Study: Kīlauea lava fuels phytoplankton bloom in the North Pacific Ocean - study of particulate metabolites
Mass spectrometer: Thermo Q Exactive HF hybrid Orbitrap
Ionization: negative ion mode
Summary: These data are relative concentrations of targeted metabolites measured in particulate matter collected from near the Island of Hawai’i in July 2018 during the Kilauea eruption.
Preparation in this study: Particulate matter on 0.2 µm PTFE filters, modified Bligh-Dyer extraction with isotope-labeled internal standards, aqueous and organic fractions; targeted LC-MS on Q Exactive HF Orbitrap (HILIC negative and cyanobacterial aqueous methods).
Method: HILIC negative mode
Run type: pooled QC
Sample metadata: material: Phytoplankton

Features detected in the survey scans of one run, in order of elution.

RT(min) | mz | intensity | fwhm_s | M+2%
19.16 | 61.0041 | 1.2e5 | 9 | -
19.16 | 258.9114 | 8.2e4 | 12 | -
19.18 | 125.8992 | 2.0e5 | 25 | -
19.18 | 195.9194 | 8.0e4 | 13 | -
19.20 | 109.9410 | 1.3e5 | 102 | -
19.20 | 96.9686 | 1.1e5 | 29 | -
19.21 | 200.9117 | 7.5e4 | 19 | -
19.23 | 249.9122 | 7.8e4 | 21 | -
19.24 | 60.9747 | 1.2e5 | 18 | -
19.24 | 250.8944 | 1.1e5 | 31 | -
19.24 | 303.8769 | 9.8e4 | 13 | -
19.24 | 312.8759 | 9.4e4 | 7 | -
19.24 | 262.9023 | 8.2e4 | 7 | -
19.24 | 192.9720 | 7.9e4 | 23 | -
19.26 | 207.9531 | 1.5e5 | 98 | -
19.26 | 334.8642 | 1.2e5 | 27 | -
19.26 | 61.0117 | 7.9e4 | 8 | -
19.26 | 133.0174 | 5.7e4 | 9 | -
19.28 | 279.8899 | 9.0e4 | 11 | -
19.29 | 68.0130 | 1.8e5 | 10 | -
19.29 | 227.7597 | 1.4e5 | 40 | -
19.29 | 105.0448 | 1.3e5 | 9 | -
19.29 | 192.9340 | 7.3e4 | 12 | -
19.31 | 237.9045 | 1.3e5 | 23 | -
19.31 | 95.9791 | 8.4e4 | 11 | -
19.31 | 60.9792 | 7.6e4 | 7 | -
19.32 | 250.9250 | 9.4e4 | 9 | -
19.34 | 306.9006 | 1.3e5 | 7 | -
19.34 | 186.9330 | 1.1e5 | 43 | -
19.34 | 143.9148 | 8.8e4 | 34 | -
19.35 | 61.0097 | 1.1e5 | 16 | -
19.35 | 180.9577 | 7.3e4 | 6 | -
19.37 | 195.9193 | 1.0e5 | 13 | -
19.37 | 60.9768 | 9.9e4 | 15 | -
19.40 | 214.8328 | 7.8e4 | 9 | -
19.40 | 117.0184 | 7.3e4 | 32 | -
19.42 | 200.9117 | 8.7e4 | 12 | -
19.42 | 98.0237 | 8.0e4 | 12 | -
19.43 | 262.9020 | 1.2e5 | 18 | -
19.45 | 249.9122 | 8.4e4 | 9 | -
19.46 | 214.0805 | 1.9e5 | 22 | -
19.46 | 253.9029 | 1.2e5 | 40 | -
19.48 | 61.0096 | 1.2e5 | 7 | -
19.48 | 212.8346 | 1.1e5 | 8 | -
19.50 | 60.9805 | 1.9e5 | 10 | -
19.50 | 238.9078 | 1.3e5 | 53 | -
19.50 | 87.0076 | 7.7e4 | 9 | -
19.50 | 236.9225 | 6.9e4 | 7 | -
19.51 | 258.8836 | 1.1e5 | 6 | -
19.51 | 269.9023 | 6.6e4 | 11 | -
19.53 | 60.9662 | 2.9e5 | 8 | -
19.53 | 233.1546 | 9.0e4 | 13 | -
19.53 | 271.9009 | 8.9e4 | 25 | -
19.53 | 266.9005 | 7.2e4 | 10 | -
19.54 | 152.0346 | 7.9e4 | 54 | -
19.56 | 61.0270 | 2.0e5 | 20 | -
19.56 | 303.8767 | 7.9e4 | 10 | -
19.57 | 241.8953 | 1.4e5 | 22 | -
19.57 | 249.9706 | 1.1e5 | 175 | -
19.57 | 342.8530 | 9.5e4 | 7 | -
19.59 | 312.8758 | 1.3e5 | 16 | -
19.59 | 280.9059 | 9.2e4 | 8 | -
19.59 | 85.0284 | 8.3e4 | 28 | -
19.59 | 128.2311 | 4.6e4 | 7 | -
19.61 | 234.8723 | 9.3e4 | 47 | -
19.61 | 95.9791 | 8.3e4 | 14 | -
19.61 | 143.9148 | 7.5e4 | 22 | -
19.61 | 89.0233 | 6.2e4 | 9 | -
19.61 | 290.8666 | 6.2e4 | 18 | -
19.64 | 63.9996 | 1.3e5 | 14 | -
19.64 | 250.9252 | 6.7e4 | 10 | -
19.65 | 306.9004 | 1.0e5 | 28 | -
19.65 | 61.0045 | 1.0e5 | 24 | -
19.67 | 127.8964 | 8.7e4 | 21 | -
19.68 | 60.9673 | 3.0e5 | 7 | -
19.70 | 214.0806 | 2.5e5 | 55 | -
19.70 | 61.0093 | 1.2e5 | 34 | -
19.73 | 192.9719 | 1.0e5 | 35 | -
19.73 | 60.9738 | 9.5e4 | 18 | -
19.73 | 129.0548 | 8.5e4 | 22 | -
19.73 | 160.9786 | 5.3e4 | 8 | -
19.75 | 136.0508 | 3.1e5 | 7 | -
19.75 | 148.0509 | 2.9e5 | 8 | -
19.75 | 82.0287 | 2.5e5 | 9 | -
19.75 | 92.0243 | 2.3e5 | 6 | -
19.75 | 120.0558 | 2.2e5 | 10 | -
19.75 | 134.0351 | 2.2e5 | 9 | -
19.75 | 118.0401 | 2.1e5 | 12 | -
19.75 | 163.0619 | 2.0e5 | 9 | -
19.75 | 98.0237 | 1.5e5 | 9 | -
19.75 | 107.0241 | 1.5e5 | 6 | -
19.75 | 157.0513 | 1.5e5 | 8 | -
19.75 | 110.0350 | 1.4e5 | 7 | -
19.75 | 81.0447 | 1.4e5 | 9 | -
19.75 | 95.0240 | 1.2e5 | 16 | -
19.75 | 111.0190 | 1.2e5 | 6 | -
19.75 | 123.0555 | 1.1e5 | 9 | -
19.75 | 121.0397 | 9.2e4 | 7 | -
19.75 | 93.0084 | 8.6e4 | 9 | -
19.76 | 122.0350 | 2.9e5 | 5 | -
19.76 | 121.0510 | 2.3e5 | 6 | -
19.76 | 131.0354 | 2.2e5 | 6 | -
19.76 | 105.0448 | 1.6e5 | 12 | -
19.76 | 130.0402 | 1.5e5 | 8 | -
19.76 | 133.0511 | 1.2e5 | 9 | -
19.76 | 171.0671 | 1.1e5 | 11 | -
19.80 | 60.9567 | 2.2e5 | 75 | -
19.80 | 237.9047 | 1.1e5 | 30 | -
19.81 | 61.0274 | 1.1e5 | 4 | -
19.81 | 224.9272 | 8.6e4 | 16 | -
19.81 | 165.0188 | 8.3e4 | 22 | -
19.81 | 89.0233 | 6.8e4 | 9 | -
19.83 | 61.0017 | 3.1e5 | 8 | -
19.83 | 318.8587 | 2.0e5 | 13 | -
19.83 | 94.9631 | 1.5e5 | 26 | -
19.83 | 227.7629 | 1.4e5 | 45 | -
19.83 | 107.0492 | 1.2e5 | 84 | -
19.83 | 284.2683 | 9.2e4 | 30 | -
19.84 | 164.9388 | 3.0e5 | 260 | -
19.84 | 87.0077 | 6.5e4 | 5 | -
19.86 | 117.0910 | 6.4e4 | 9 | -
19.87 | 60.8699 | 3.2e5 | 6 | -
19.87 | 227.7642 | 1.1e5 | 6 | -
19.87 | 224.8776 | 7.9e4 | 13 | -
19.89 | 237.1248 | 9.9e4 | 18 | -
19.89 | 199.1700 | 9.7e4 | 22 | -
19.89 | 85.0284 | 7.8e4 | 9 | -
19.89 | 303.8772 | 7.5e4 | 8 | -
19.91 | 312.8760 | 1.0e5 | 24 | -
19.94 | 172.9763 | 1.0e5 | 98 | -
19.94 | 238.8702 | 9.0e4 | 18 | -
19.95 | 346.8722 | 1.9e5 | 66 | -
19.97 | 127.8964 | 9.7e4 | 85 | -
19.98 | 279.8898 | 1.1e5 | 31 | -
19.98 | 61.0196 | 8.6e4 | 8 | -
20.00 | 214.8328 | 7.9e4 | 17 | -
20.02 | 111.0189 | 6.1e4 | 6 | -
20.03 | 187.9303 | 1.2e5 | 43 | -
20.05 | 348.8702 | 1.4e5 | 23 | -
20.05 | 256.2366 | 1.3e5 | 34 | -
20.06 | 139.9373 | 8.6e4 | 8 | -
20.08 | 258.8834 | 8.9e4 | 14 | -
20.09 | 125.8991 | 2.3e5 | 78 | -
20.09 | 228.9053 | 5.9e4 | 7 | -
20.11 | 342.8530 | 9.6e4 | 12 | -
20.11 | 262.9020 | 9.2e4 | 29 | -
20.13 | 306.9002 | 1.3e5 | 32 | -
20.13 | 250.9252 | 1.1e5 | 18 | -
20.13 | 220.9167 | 1.1e5 | 9 | -
20.13 | 224.8776 | 1.0e5 | 16 | -
20.14 | 61.0269 | 2.1e5 | 37 | -
20.14 | 271.9008 | 1.3e5 | 21 | -
20.14 | 60.9754 | 1.3e5 | 19 | -
20.14 | 234.8723 | 9.3e4 | 43 | -
20.14 | 324.8546 | 8.2e4 | 7 | -
20.14 | 211.9251 | 6.8e4 | 7 | -
20.14 | 245.8935 | 6.0e4 | 16 | -
20.16 | 195.9191 | 9.6e4 | 17 | -
20.17 | 121.0509 | 1.2e5 | 11 | -
20.17 | 266.9006 | 9.9e4 | 21 | -
20.19 | 148.0510 | 1.5e5 | 5 | -
20.19 | 280.9059 | 8.7e4 | 15 | -
20.19 | 61.0102 | 8.2e4 | 9 | -
20.20 | 191.9754 | 7.9e4 | 9 | -
20.20 | 122.0350 | 7.8e4 | 8 | -
20.22 | 214.0817 | 2.1e5 | 9 | -
20.22 | 143.9147 | 7.2e4 | 9 | -
20.24 | 60.9667 | 2.7e5 | 20 | -
20.24 | 227.7590 | 1.3e5 | 16 | -
20.24 | 85.0284 | 9.6e4 | 16 | -
20.24 | 223.9310 | 7.8e4 | 9 | -
20.24 | 239.8714 | 5.8e4 | 9 | -
20.25 | 560.8767 | 7.3e4 | 10 | -
20.25 | 224.9273 | 6.2e4 | 16 | -
20.27 | 237.9045 | 1.0e5 | 37 | -
20.27 | 151.0393 | 8.6e4 | 14 | -
20.28 | 61.0271 | 2.1e5 | 18 | -
20.28 | 269.9020 | 1.1e5 | 18 | -
20.32 | 187.9302 | 8.5e4 | 7 | -
20.33 | 253.9030 | 1.1e5 | 31 | -
20.33 | 165.0187 | 8.8e4 | 9 | -
20.35 | 212.8345 | 6.9e4 | 16 | -
20.36 | 140.9647 | 1.2e5 | 131 | -
20.36 | 136.0508 | 7.1e4 | 6 | -
20.39 | 61.0015 | 2.9e5 | 7 | -
20.41 | 334.8644 | 1.0e5 | 20 | -
20.41 | 160.9785 | 8.9e4 | 15 | -
20.41 | 120.0557 | 7.7e4 | 6 | -
20.41 | 284.2682 | 6.7e4 | 9 | -
20.43 | 91.0291 | 2.4e5 | 3 | -
20.43 | 145.0512 | 2.0e5 | 5 | -
20.43 | 148.0509 | 1.7e5 | 4 | -
20.43 | 224.8777 | 6.3e4 | 6 | -
20.44 | 238.8701 | 7.9e4 | 17 | -
20.44 | 328.9061 | 7.7e4 | 16 | -
20.46 | 61.0201 | 8.7e4 | 7 | -
20.47 | 92.0495 | 1.1e5 | 56 | -
20.49 | 272.9247 | 1.8e5 | 99 | -
20.49 | 312.8758 | 1.2e5 | 32 | -
20.50 | 241.8953 | 1.5e5 | 23 | -
20.50 | 227.7633 | 1.4e5 | 27 | -
20.50 | 95.9791 | 9.4e4 | 43 | -
20.52 | 283.8805 | 2.0e5 | 30 | -
20.55 | 60.9671 | 2.9e5 | 21 | -
20.57 | 76.9902 | 3.2e5 | 196 | -
20.57 | 60.9788 | 9.5e4 | 11 | -
20.57 | 237.1247 | 6.4e4 | 8 | -
20.58 | 250.8944 | 9.9e4 | 17 | -
20.60 | 148.0508 | 1.6e5 | 6 | -
20.60 | 220.9168 | 8.5e4 | 19 | -
20.60 | 353.8508 | 6.8e4 | 9 | -
20.62 | 60.9568 | 2.1e5 | 33 | -
20.63 | 238.9077 | 9.1e4 | 11 | -
20.63 | 98.0237 | 7.9e4 | 5 | -
20.65 | 91.0290 | 3.0e5 | 5 | -
20.65 | 68.0129 | 2.6e5 | 9 | -
20.65 | 122.0350 | 2.2e5 | 13 | -
20.65 | 61.0270 | 1.8e5 | 12 | -
20.65 | 171.0668 | 8.9e4 | 8 | -
20.65 | 269.9022 | 6.5e4 | 19 | -
20.66 | 245.8934 | 7.6e4 | 22 | -
20.68 | 214.8326 | 1.1e5 | 15 | -
20.69 | 214.0805 | 2.3e5 | 17 | -
20.69 | 61.0088 | 1.2e5 | 15 | -
20.69 | 87.0076 | 5.5e4 | 7 | -
20.71 | 250.9250 | 1.1e5 | 19 | -
20.71 | 234.8723 | 8.3e4 | 6 | -
20.73 | 134.0351 | 1.3e5 | 11 | -
20.73 | 284.2683 | 6.5e4 | 9 | -
20.74 | 60.9736 | 1.1e5 | 31 | -
20.74 | 287.8787 | 5.9e4 | 9 | -
20.76 | 61.0271 | 2.0e5 | 13 | -
20.76 | 82.0287 | 1.5e5 | 6 | -
20.76 | 163.0618 | 1.2e5 | 17 | -
20.76 | 192.9720 | 9.9e4 | 18 | -
20.76 | 199.1700 | 8.9e4 | 11 | -
20.76 | 121.0510 | 6.8e4 | 4 | -
20.77 | 156.9425 | 2.2e5 | 207 | -
20.77 | 134.9810 | 1.6e5 | 17 | -
20.77 | 234.9473 | 1.2e5 | 109 | -
20.79 | 314.8818 | 1.8e5 | 42 | -
20.79 | 61.0051 | 1.3e5 | 9 | -
20.79 | 262.9017 | 8.5e4 | 13 | -
20.79 | 250.8944 | 7.8e4 | 22 | -
20.79 | 196.8664 | 5.3e4 | 6 | -
20.80 | 233.1546 | 7.0e4 | 16 | -
20.82 | 60.9775 | 1.0e5 | 10 | -
20.82 | 334.8642 | 9.9e4 | 13 | -
20.82 | 212.8346 | 8.0e4 | 15 | -
20.84 | 227.7632 | 1.3e5 | 14 | -
20.84 | 117.0183 | 7.2e4 | 24 | -
20.85 | 291.8693 | 1.5e5 | 53 | -
20.87 | 237.8714 | 9.4e4 | 30 | -
20.87 | 143.9148 | 6.9e4 | 29 | -
20.88 | 228.0701 | 7.1e4 | 6 | -
20.90 | 253.9029 | 1.3e5 | 28 | -
20.90 | 238.9077 | 1.2e5 | 21 | -
20.90 | 363.8588 | 6.4e4 | 7 | -
20.90 | 84.0079 | 6.1e4 | 6 | -
20.93 | 234.8723 | 7.6e4 | 10 | -
20.95 | 61.0080 | 1.1e5 | 23 | -
20.96 | 61.0269 | 2.1e5 | 27 | -
20.96 | 192.9339 | 8.4e4 | 8 | -
20.96 | 85.0283 | 8.4e4 | 19 | -
20.96 | 224.9271 | 8.1e4 | 10 | -
20.96 | 152.0346 | 5.5e4 | 4 | -
20.98 | 107.9331 | 1.5e5 | 36 | -
20.98 | 120.0557 | 1.5e5 | 9 | -
20.98 | 228.9053 | 9.2e4 | 10 | -
20.98 | 238.8701 | 8.4e4 | 11 | -
20.99 | 96.9686 | 1.4e5 | 45 | -
20.99 | 220.9167 | 8.9e4 | 15 | -
20.99 | 283.6298 | 7.9e4 | 29 | -
20.99 | 290.8666 | 7.0e4 | 11 | -
21.01 | 81.0446 | 9.3e4 | 9 | -
21.01 | 95.9791 | 8.2e4 | 26 | -
21.02 | 60.9670 | 2.9e5 | 9 | -
21.02 | 60.9669 | 2.2e5 | 18 | -
21.02 | 241.8953 | 1.4e5 | 36 | -
21.02 | 187.9303 | 1.1e5 | 22 | -
21.04 | 118.9653 | 2.4e5 | 190 | -
21.04 | 60.9741 | 1.2e5 | 22 | -
21.04 | 98.0237 | 1.1e5 | 18 | -
21.04 | 100.9846 | 6.3e4 | 6 | -
21.07 | 125.8990 | 1.8e5 | 41 | -
21.07 | 227.7600 | 1.5e5 | 62 | -
21.07 | 87.0076 | 8.2e4 | 15 | -
21.09 | 199.1700 | 8.9e4 | 25 | -
21.12 | 214.0804 | 2.4e5 | 19 | -
21.12 | 171.1385 | 1.3e5 | 156 | -
21.12 | 279.8897 | 1.2e5 | 40 | -
21.12 | 306.8999 | 1.2e5 | 9 | -
21.12 | 234.8722 | 8.7e4 | 6 | -
21.14 | 284.2682 | 9.1e4 | 16 | -
21.14 | 262.9021 | 8.4e4 | 13 | -
21.14 | 214.8327 | 8.0e4 | 11 | -
21.15 | 237.1247 | 1.2e5 | 15 | -
21.15 | 342.8530 | 1.0e5 | 7 | -
21.15 | 200.9117 | 9.9e4 | 46 | -
21.17 | 250.9247 | 1.3e5 | 18 | -
21.17 | 261.8917 | 7.5e4 | 12 | -
21.17 | 129.0547 | 6.9e4 | 13 | -
21.17 | 171.1020 | 5.4e4 | 9 | -
21.18 | 61.0271 | 2.1e5 | 27 | -
21.18 | 269.9023 | 1.1e5 | 15 | -
21.18 | 60.9790 | 1.1e5 | 16 | -
21.18 | 130.9827 | 7.2e4 | 8 | -
21.21 | 65.0133 | 2.4e5 | 9 | -
21.21 | 237.8715 | 7.2e4 | 23 | -
21.23 | 105.0447 | 9.0e4 | 11 | -
21.25 | 82.0287 | 1.5e5 | 6 | -
21.25 | 136.0507 | 1.4e5 | 9 | -
21.25 | 61.0104 | 1.4e5 | 12 | -
21.25 | 163.0619 | 1.1e5 | 8 | -
21.25 | 107.0241 | 8.0e4 | 10 | -
21.25 | 150.0665 | 7.2e4 | 10 | -
21.25 | 104.9853 | 6.5e4 | 18 | -
21.26 | 237.9045 | 1.1e5 | 23 | -
21.26 | 60.9741 | 1.0e5 | 9 | -
21.26 | 195.9193 | 7.3e4 | 12 | -
21.26 | 271.9009 | 6.8e4 | 6 | -
21.28 | 60.9474 | 2.1e5 | 114 | -
21.28 | 120.0558 | 1.7e5 | 14 | -
21.28 | 303.8767 | 1.1e5 | 9 | -
21.28 | 220.9167 | 1.1e5 | 10 | -
21.28 | 250.9250 | 9.7e4 | 14 | -
21.28 | 82.0399 | 7.8e4 | 8 | -
21.29 | 60.9667 | 3.0e5 | 9 | -
21.29 | 61.0359 | 2.0e5 | 40 | -
21.29 | 172.9763 | 1.2e5 | 40 | -
21.31 | 127.8963 | 9.1e4 | 12 | -
21.32 | 256.8908 | 1.6e5 | 22 | -
21.32 | 372.8718 | 6.3e4 | 8 | -
21.34 | 149.9619 | 1.3e5 | 57 | -
21.34 | 81.0446 | 1.2e5 | 7 | -
21.34 | 238.8700 | 7.3e4 | 14 | -
21.34 | 283.6297 | 7.3e4 | 6 | -
21.36 | 188.9540 | 1.8e5 | 96 | -
21.36 | 234.8722 | 6.6e4 | 11 | -
21.37 | 253.9030 | 1.2e5 | 31 | -
21.37 | 143.9149 | 8.0e4 | 5 | -
21.37 | 196.8664 | 6.2e4 | 10 | -
21.39 | 176.9562 | 2.2e5 | 55 | -
21.39 | 214.8324 | 1.0e5 | 10 | -
21.39 | 107.0492 | 9.9e4 | 23 | -
21.39 | 95.9791 | 8.6e4 | 12 | -
21.40 | 143.1069 | 2.7e5 | 121 | -
21.40 | 353.8509 | 7.9e4 | 8 | -
21.40 | 192.9719 | 7.8e4 | 16 | -
21.40 | 306.9001 | 7.3e4 | 10 | -
21.42 | 184.9375 | 3.0e5 | 106 | -
21.42 | 60.9734 | 9.9e4 | 7 | -
21.42 | 78.9579 | 6.1e4 | 7 | -
21.44 | 60.9571 | 1.7e5 | 10 | -
21.44 | 160.9786 | 8.3e4 | 44 | -
21.44 | 233.1546 | 7.5e4 | 8 | -
21.45 | 224.8777 | 1.2e5 | 20 | -
21.45 | 284.2679 | 6.0e4 | 7 | -
21.47 | 63.9996 | 1.0e5 | 7 | -
21.48 | 186.0781 | 1.4e5 | 7 | -
21.48 | 186.9329 | 1.2e5 | 33 | -
21.48 | 60.9740 | 1.2e5 | 9 | -
21.48 | 256.2367 | 8.9e4 | 15 | -
21.50 | 129.0547 | 1.0e5 | 7 | -
21.50 | 227.7570 | 9.9e4 | 8 | -
21.50 | 61.0090 | 9.8e4 | 34 | -
21.53 | 171.0672 | 3.0e5 | 7 | -
